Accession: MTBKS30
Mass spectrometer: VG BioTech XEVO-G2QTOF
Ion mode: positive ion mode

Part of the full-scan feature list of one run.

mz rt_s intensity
267.265 640 3.1e2
112.520 641 5.0e2
140.996 641 4.1e2
112.518 641 4.2e2
267.272 641 3.6e2
91.504 642 4.2e2
90.510 642 4.0e2
267.267 643 3.5e2
284.909 643 4.6e2
182.962 643 2.9e2
113.017 643 5.2e2
190.959 643 3.1e2
284.913 644 4.8e2
112.522 644 3.5e2
113.019 644 3.4e2
91.506 645 3.7e2
111.521 645 6.8e2
141.983 645 4.5e2
131.534 645 3.3e2
156.992 645 3.0e2
188.960 646 3.4e2
141.985 646 3.4e2
224.159 646 3.1e2
284.908 646 3.1e2
110.020 647 3.9e2
223.989 647 3.0e2
224.165 648 6.0e2
224.162 648 3.4e2
111.519 648 3.0e2
337.276 648 3.0e2
336.326 649 5.1e2
453.791 649 4.1e2
337.273 649 3.1e2
255.233 650 7.1e2
614.491 650 2.9e2
279.232 651 2.9e2
265.255 651 4.5e2
658.514 651 3.0e2
284.265 651 6.4e2
336.329 651 5.7e2
597.460 651 3.1e2
281.268 652 6.4e2
614.481 652 3.9e2
249.256 652 4.3e2
149.026 652 4.3e2
553.431 652 3.1e2
570.448 652 4.3e2
245.229 652 4.0e2
526.430 652 3.2e2
547.359 652 3.0e2
110.021 652 4.7e2
679.431 652 3.9e2
227.200 652 3.3e2
570.459 652 4.8e2
591.376 652 3.4e2
509.401 652 3.4e2
223.989 652 4.8e2
465.379 652 4.0e2
213.223 653 3.1e2
679.454 653 4.2e2
445.119 653 3.3e2
767.491 653 3.3e2
509.416 653 4.8e2
466.410 653 3.7e2
746.564 653 5.6e2
223.991 653 4.9e2
723.466 653 4.5e2
279.092 653 3.4e2
767.501 653 3.8e2
182.960 653 3.3e2
703.542 653 3.3e2
591.402 653 3.2e2
526.436 653 5.8e2
482.413 653 4.2e2
438.385 653 3.4e2
255.231 654 5.7e2
723.457 654 4.0e2
482.415 654 3.4e2
614.487 654 3.9e2
570.466 654 3.8e2
658.513 654 6.3e2
723.480 654 4.5e2
109.100 654 3.8e2
422.385 654 3.6e2
153.125 654 5.3e2
465.379 654 5.0e2
268.085 654 3.2e2
422.379 654 3.1e2
153.129 654 7.6e2
265.252 654 7.0e2
352.325 654 7.0e2
279.233 654 6.3e2
767.487 654 4.8e2
227.204 654 4.1e2
123.118 654 3.0e2
459.311 654 5.4e2
547.366 654 4.6e2
223.987 654 4.0e2
658.495 654 3.1e2
421.356 654 7.0e2
297.243 654 6.9e2
702.534 654 5.0e2
281.271 654 4.5e2
227.200 654 3.5e2
746.579 654 3.2e2
790.585 654 3.0e2
279.240 656 5.2e2
333.299 656 4.4e2
526.438 656 4.2e2
658.521 656 4.0e2
282.246 656 3.2e2
236.142 656 3.1e2
241.215 656 2.9e2
635.415 656 5.7e2
137.132 656 3.7e2
659.515 656 3.3e2
591.385 656 7.0e2
144.982 656 5.4e2
333.305 656 3.9e2
146.982 656 3.2e2
391.283 656 3.2e2
181.120 656 6.3e2
614.478 656 5.1e2
317.210 656 3.5e2
227.203 656 3.3e2
617.429 656 3.2e2
615.402 656 3.2e2
570.458 656 7.7e2
633.407 656 3.6e2
167.104 656 3.0e2
617.416 657 6.0e2
225.167 657 3.9e2
526.423 657 5.3e2
599.404 657 3.8e2
279.095 657 3.4e2
547.358 657 5.3e2
421.350 657 4.9e2
723.468 657 4.4e2
616.408 657 3.9e2
635.426 657 3.8e2
352.325 657 5.9e2
295.226 657 3.4e2
265.256 657 5.9e2
509.404 657 3.7e2
504.342 657 3.2e2
633.420 657 3.5e2
110.017 657 3.0e2
415.287 657 3.6e2
503.334 657 7.0e2
526.433 657 6.7e2
465.387 657 4.5e2
271.215 657 3.2e2
249.257 657 6.4e2
459.304 657 5.4e2
223.990 657 4.2e2
109.521 658 5.9e2
547.358 658 5.3e2
137.134 658 3.3e2
421.354 658 6.3e2
297.242 658 6.3e2
338.345 658 4.3e2
415.280 658 4.2e2
658.506 658 3.8e2
702.539 658 3.4e2
285.272 658 3.4e2
295.231 658 3.3e2
153.127 658 6.9e2
482.407 658 5.9e2
109.100 658 3.4e2
371.257 658 3.6e2
549.182 658 6.1e2
438.389 658 5.0e2
268.082 658 4.9e2
352.326 658 4.6e2
333.300 658 4.3e2
280.265 658 3.4e2
170.096 658 3.3e2
271.208 658 5.3e2
570.467 658 4.6e2
223.987 658 3.7e2
421.344 658 3.2e2
378.327 659 3.0e2
526.429 659 4.8e2
679.442 659 4.8e2
422.377 659 3.6e2
354.411 659 2.9e2
459.317 659 6.8e2
415.288 659 4.1e2
391.285 659 3.0e2
421.354 659 4.7e2
679.452 659 4.7e2
265.252 659 3.8e2
223.991 659 3.0e2
153.129 659 6.2e2
635.418 659 3.9e2
658.523 659 3.3e2
282.253 659 3.2e2
465.384 659 3.1e2
638.311 659 5.8e2
675.258 659 2.9e2
